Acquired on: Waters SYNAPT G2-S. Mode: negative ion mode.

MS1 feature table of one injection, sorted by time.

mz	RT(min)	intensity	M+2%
440.8878	5.61	3.3e2	-
158.9781	5.61	3.1e2	-
309.8521	5.61	2.2e2	-
411.7948	5.61	1.7e2	-
279.8552	5.63	3.4e2	-
316.9433	5.63	2.7e2	-
136.9830	5.63	1.6e2	-
180.9128	5.65	3.8e2	-
241.8997	5.65	3.7e2	-
206.9707	5.65	3.2e2	-
235.9097	5.65	2.7e2	-
199.8527	5.65	2.2e2	-
339.8254	5.65	2.1e2	-
365.8844	5.68	5.9e2	-
274.8859	5.68	4.2e2	-
210.9489	5.68	2.6e2	-
429.7960	5.68	2.1e2	-
369.8603	5.70	3.5e2	-
187.8828	5.70	2.1e2	-
397.8582	5.72	5.5e2	-
401.8323	5.72	4.9e2	-
506.7687	5.72	2.8e2	-
443.8627	5.72	2.6e2	-
575.7608	5.72	2.3e2	-
213.9036	5.72	2.3e2	-
330.8976	5.72	1.6e2	-
262.8569	5.76	5.6e2	-
191.0189	5.76	4.2e2	-
475.8359	5.76	4.1e2	-
324.8798	5.76	2.4e2	-
248.8981	5.76	1.9e2	-
336.8563	5.78	4.6e2	-
248.9619	5.78	4.4e2	-
134.8944	5.78	3.7e2	-
441.7898	5.78	2.8e2	-
372.9021	5.78	1.8e2	-
278.8529	5.80	5.9e2	-
420.8391	5.80	5.3e2	-
175.9597	5.80	4.2e2	-
375.8791	5.80	3.8e2	-
329.8710	5.80	3.1e2	-
469.8204	5.80	2.9e2	-
200.8574	5.80	2.8e2	-
333.8136	5.80	2.5e2	-
397.8239	5.80	2.1e2	-
206.8980	5.80	1.9e2	-
505.8336	5.80	1.7e2	-
240.8996	5.82	5.1e2	-
359.8693	5.82	4.9e2	-
218.9822	5.82	2.8e2	-
309.8572	5.82	2.6e2	-
237.9073	5.84	4.9e2	-
353.2325	5.84	4.5e2	-
341.8637	5.84	4.3e2	-
244.8884	5.84	4.1e2	-
266.8283	5.84	3.7e2	-
456.7901	5.84	2.1e2	-
171.1020	5.86	3.0e2	-
256.9544	5.86	2.1e2	-
527.8177	5.86	2.0e2	-
258.9144	5.86	2.0e2	-
396.8899	5.86	1.9e2	-
194.9228	5.86	1.8e2	-
129.9353	5.86	1.8e2	-
311.8347	5.88	4.5e2	-
571.2742	5.88	3.2e2	-
272.8818	5.88	2.7e2	-
233.9310	5.88	2.4e2	-
326.8628	5.88	2.3e2	-
379.8193	5.90	4.3e2	-
492.8004	5.90	4.3e2	-
342.8688	5.90	3.5e2	-
343.8026	5.90	3.1e2	-
245.8752	5.90	2.8e2	-
495.7408	5.90	1.8e2	-
321.8581	5.92	4.7e2	-
361.8146	5.92	4.5e2	-
482.8135	5.92	3.5e2	-
174.8634	5.92	3.5e2	-
159.8932	5.92	2.7e2	-
307.8550	5.94	4.1e2	-
446.9077	5.94	2.4e2	-
325.1834	5.94	1.9e2	-
388.7998	5.97	3.9e2	-
506.7689	5.97	2.9e2	-
186.9292	5.97	2.6e2	-
391.0271	5.97	2.1e2	-
168.9893	5.99	2.7e2	-
443.8620	5.99	2.2e2	-
199.8503	5.99	2.2e2	-
203.9025	5.99	1.6e2	-
287.8891	6.01	3.9e2	-
357.8323	6.01	2.8e2	-
230.9554	6.01	2.7e2	-
459.8301	6.03	4.4e2	-
329.8721	6.03	4.1e2	-
217.8617	6.03	2.7e2	-
233.8560	6.03	2.1e2	-
385.8711	6.05	6.6e2	-
271.8754	6.05	5.8e2	-
397.8588	6.05	4.2e2	-
349.8529	6.05	3.9e2	-
152.9226	6.05	2.6e2	-
241.9002	6.05	2.5e2	-
318.8771	6.05	2.3e2	-
290.8839	6.07	6.0e2	-
166.9101	6.07	4.4e2	-
118.9276	6.07	4.1e2	-
196.9194	6.07	1.8e2	-
411.7917	6.09	2.9e2	-
96.9600	6.09	2.6e2	-
465.8450	6.09	2.1e2	-
343.8053	6.11	4.9e2	-
244.8783	6.11	4.8e2	-
297.9001	6.11	4.4e2	-
324.8596	6.11	4.0e2	-
240.9113	6.11	3.5e2	-
401.8325	6.11	2.7e2	-
265.1476	6.13	3.7e2	-
85.9460	6.13	2.7e2	-
197.9104	6.13	2.6e2	-
161.9251	6.15	6.1e2	-
597.2400	6.15	5.4e2	-
1065.5101	6.15	2.6e2	-
102.9336	6.15	2.6e2	-
136.9849	6.15	2.4e2	-
101.9323	6.15	2.1e2	-
278.8516	6.19	4.5e2	-
346.8412	6.19	3.2e2	-
475.8351	6.19	2.8e2	-
361.8195	6.19	2.8e2	-
336.8563	6.19	2.7e2	-
241.9019	6.19	2.4e2	-
439.8176	6.19	2.0e2	-
230.9559	6.19	1.9e2	-
427.8573	6.21	4.3e2	-
492.8045	6.21	3.0e2	-
192.9285	6.23	4.3e2	-
290.8890	6.23	4.3e2	-
193.9961	6.23	3.6e2	-
150.9147	6.23	3.2e2	-
102.9724	6.23	2.7e2	-
245.8936	6.23	2.5e2	-
391.8050	6.23	2.5e2	-
507.8042	6.23	2.4e2	-
221.8752	6.23	2.1e2	-
486.7873	6.23	2.1e2	-
261.8887	6.23	1.7e2	-
245.8959	6.25	4.1e2	-
227.8835	6.25	4.0e2	-
309.8553	6.25	3.5e2	-
177.9026	6.25	3.2e2	-
450.7420	6.25	2.2e2	-
350.8567	6.25	2.1e2	-
285.9087	6.27	6.1e2	-
180.9732	6.27	5.9e2	-
420.8359	6.27	3.1e2	-
210.9481	6.27	2.5e2	-
249.8328	6.27	2.4e2	-
389.8067	6.27	2.2e2	-
279.8585	6.30	5.9e2	-
311.8317	6.30	5.2e2	-
420.8438	6.30	4.1e2	-
278.8593	6.30	3.7e2	-
438.7842	6.30	3.7e2	-
287.8918	6.30	3.4e2	-
193.9171	6.30	2.3e2	-
401.8005	6.32	3.9e2	-
174.8634	6.32	3.0e2	-
200.8590	6.32	2.1e2	-
199.8500	6.34	3.0e2	-
245.8588	6.34	2.5e2	-
407.8467	6.36	4.9e2	-
248.9624	6.36	3.9e2	-
527.8175	6.36	2.7e2	-
246.8861	6.38	4.9e2	-
236.9286	6.38	2.6e2	-
136.8915	6.38	1.9e2	-
482.8109	6.38	1.8e2	-
118.9259	6.40	4.9e2	-
229.8735	6.40	4.4e2	-
379.8197	6.40	3.7e2	-
233.9286	6.40	3.1e2	-
247.8901	6.40	3.0e2	-
263.8854	6.40	2.1e2	-
433.8709	6.40	1.4e2	-
244.8898	6.42	2.7e2	-
333.8147	6.42	2.6e2	-
240.9023	6.44	6.3e2	-
369.8624	6.44	3.6e2	-
404.8433	6.44	3.1e2	-
217.8602	6.44	2.1e2	-
396.8880	6.44	2.0e2	-
294.8311	6.46	5.0e2	-
168.9890	6.46	2.9e2	-
507.8056	6.46	2.6e2	-
225.8695	6.46	2.3e2	-
300.8052	6.46	2.3e2	-
450.7446	6.46	2.0e2	-
262.8594	6.48	5.2e2	-
307.8915	6.48	3.3e2	-
245.8972	6.48	3.0e2	-
381.8217	6.48	2.6e2	-
210.9487	6.50	3.4e2	-
191.0206	6.50	3.4e2	-
392.8427	6.50	3.0e2	-
437.8456	6.50	2.5e2	-
163.9407	6.52	6.4e2	-
200.8579	6.52	4.1e2	-
320.8849	6.52	3.4e2	-
266.8275	6.52	3.1e2	-
330.8404	6.52	2.9e2	-
221.8753	6.52	2.9e2	-
312.8355	6.52	2.7e2	-
231.8704	6.52	2.5e2	-
193.9945	6.52	2.3e2	-
348.8165	6.52	1.6e2	-
323.8576	6.54	5.0e2	-
248.9590	6.54	4.5e2	-
278.8531	6.54	4.2e2	-
407.8469	6.54	3.8e2	-
311.8375	6.54	3.7e2	-
180.9125	6.54	3.3e2	-
279.8565	6.54	3.2e2	-
443.8625	6.54	2.7e2	-
316.9473	6.54	2.2e2	-
117.9352	6.56	5.0e2	-
187.9408	6.56	2.8e2	-
241.8827	6.56	2.6e2	-
341.8713	6.56	2.3e2	-
443.8289	6.56	1.8e2	-
191.9340	6.60	2.7e2	-
191.9450	6.60	2.5e2	-
149.9295	6.60	2.2e2	-
180.9753	6.62	4.6e2	-
401.8338	6.62	3.8e2	-
174.8650	6.62	3.5e2	-
307.8597	6.62	2.7e2	-
469.7855	6.62	1.9e2	-
287.8886	6.64	3.3e2	-
574.7576	6.64	2.9e2	-
446.7641	6.64	2.9e2	-
433.7738	6.64	2.6e2	-
435.8464	6.64	2.4e2	-
199.8515	6.64	2.0e2	-
447.8088	6.64	1.6e2	-
241.9014	6.66	6.0e2	-
340.8654	6.66	2.8e2	-
428.7932	6.68	5.1e2	-
343.8056	6.68	4.3e2	-
178.9487	6.68	2.6e2	-
420.8394	6.70	5.1e2	-
322.8856	6.70	4.5e2	-
354.8308	6.70	3.1e2	-
362.8137	6.70	1.6e2	-
213.9018	6.70	1.5e2	-
114.9334	6.72	4.2e2	-
309.8547	6.72	4.2e2	-
427.8566	6.72	3.6e2	-
459.8265	6.72	3.4e2	-
185.8836	6.72	3.0e2	-
372.8987	6.72	3.0e2	-
388.7996	6.72	2.4e2	-
240.9051	6.74	6.6e2	-
391.8401	6.74	4.9e2	-
256.8459	6.74	4.3e2	-
491.8024	6.74	2.4e2	-
456.7892	6.74	1.7e2	-
274.8846	6.76	4.4e2	-
263.8322	6.76	2.4e2	-
506.7689	6.76	2.3e2	-
168.9887	6.78	2.1e2	-
233.8549	6.78	1.6e2	-
206.9713	6.80	3.9e2	-
102.9715	6.80	2.9e2	-
486.7875	6.80	2.7e2	-
437.8475	6.80	2.4e2	-
146.9306	6.84	5.8e2	-
262.8562	6.84	4.6e2	-
187.0973	6.84	3.4e2	-
375.8770	6.84	3.0e2	-
146.9237	6.84	2.9e2	-
118.9328	6.84	2.6e2	-
411.7906	6.84	2.2e2	-
309.1732	6.84	2.1e2	-
279.1619	6.84	1.8e2	-
102.9324	6.84	1.8e2	-
135.9018	6.84	1.8e2	-
240.9113	6.86	4.6e2	-
459.8317	6.86	3.0e2	-
177.9012	6.86	2.6e2	-
438.7831	6.86	2.0e2	-
226.8754	6.86	2.0e2	-
424.8160	6.88	6.1e2	-
369.0428	6.88	3.4e2	-
191.9461	6.88	2.0e2	-
415.2328	6.90	4.3e2	-
330.8376	6.90	4.0e2	-
336.8540	6.90	3.5e2	-
102.9479	6.90	3.2e2	-
266.8316	6.90	2.8e2	-
318.8806	6.90	2.8e2	-
341.8631	6.90	2.5e2	-
293.1801	6.90	2.3e2	-
175.9583	6.92	3.3e2	-
333.8151	6.92	2.8e2	-
414.8296	6.92	1.9e2	-
144.9231	6.94	6.2e2	-
328.9036	6.94	5.0e2	-
192.9281	6.94	4.9e2	-
291.8899	6.94	3.5e2	-
379.8212	6.94	3.4e2	-
324.8573	6.94	2.6e2	-
145.9412	6.96	2.9e2	-
450.7416	6.96	2.2e2	-
342.8702	6.96	2.1e2	-
217.8625	6.96	1.8e2	-
365.8849	6.98	5.0e2	-
217.8578	7.02	5.0e2	-
329.8369	7.02	4.9e2	-
100.9250	7.02	1.4e2	-
240.9024	7.04	5.5e2	-
245.8986	7.04	3.6e2	-
266.8265	7.04	3.1e2	-
469.8172	7.04	2.3e2	-
343.8038	7.07	4.2e2	-
185.8842	7.07	3.4e2	-
213.9037	7.07	3.0e2	-
287.8908	7.07	3.0e2	-
263.8308	7.07	2.6e2	-
375.8759	7.07	2.5e2	-
492.8063	7.07	2.4e2	-
176.8584	7.07	2.3e2	-
507.8086	7.07	1.7e2	-
169.9139	7.07	1.3e2	-
146.9633	7.09	6.2e2	-
256.8457	7.09	3.4e2	-
235.9078	7.09	2.7e2	-
420.8462	7.11	5.1e2	-
294.8288	7.11	5.0e2	-
385.8709	7.11	3.3e2	-
221.8755	7.11	2.5e2	-
194.9230	7.11	2.4e2	-
166.9099	7.11	2.3e2	-
352.8617	7.11	1.6e2	-
102.9489	7.13	4.0e2	-
247.8925	7.13	3.8e2	-
245.8945	7.13	3.7e2	-
312.8355	7.13	3.1e2	-
479.7837	7.13	1.9e2	-
161.9254	7.15	6.0e2	-
437.8447	7.15	1.9e2	-
325.1999	7.17	4.1e2	-
349.8522	7.17	3.3e2	-
316.9473	7.17	2.7e2	-
191.9172	7.17	2.6e2	-
216.8530	7.19	5.6e2	-
391.8428	7.19	5.1e2	-
307.8573	7.19	3.6e2	-
240.9064	7.21	6.2e2	-
237.9067	7.21	4.3e2	-
359.8698	7.21	3.8e2	-
236.9280	7.21	2.9e2	-
411.7937	7.21	2.7e2	-
390.8727	7.21	2.6e2	-
459.8295	7.23	3.8e2	-
343.8036	7.23	3.2e2	-
187.0980	7.23	2.5e2	-
152.9226	7.23	2.2e2	-
213.1495	7.23	2.2e2	-
340.8657	7.23	2.1e2	-
357.8308	7.23	1.9e2	-
310.9319	7.25	6.3e2	-
379.8232	7.25	3.2e2	-
129.9354	7.25	2.3e2	-
272.8859	7.25	1.8e2	-
191.9442	7.27	1.8e2	-
206.9708	7.29	3.3e2	-
250.8392	7.29	2.4e2	-
341.8246	7.29	1.7e2	-
213.9049	7.31	2.4e2	-
425.1658	7.33	4.9e2	-
278.8542	7.33	3.5e2	-
157.9289	7.33	1.7e2	-
433.8700	7.33	1.6e2	-
177.9029	7.33	1.3e2	-
176.9593	7.35	2.4e2	-
780.2060	7.35	1.6e2	-
266.8272	7.37	2.7e2	-
260.9158	7.37	2.2e2	-
152.9234	7.37	1.7e2	-
350.8586	7.37	1.5e2	-
310.9272	7.39	2.7e2	-
385.8761	7.39	2.5e2	-
242.1745	7.41	3.4e2	-
401.8312	7.41	3.2e2	-
194.9238	7.41	2.3e2	-
240.9050	7.46	6.1e2	-
158.9783	7.46	3.4e2	-
391.8084	7.46	1.7e2	-
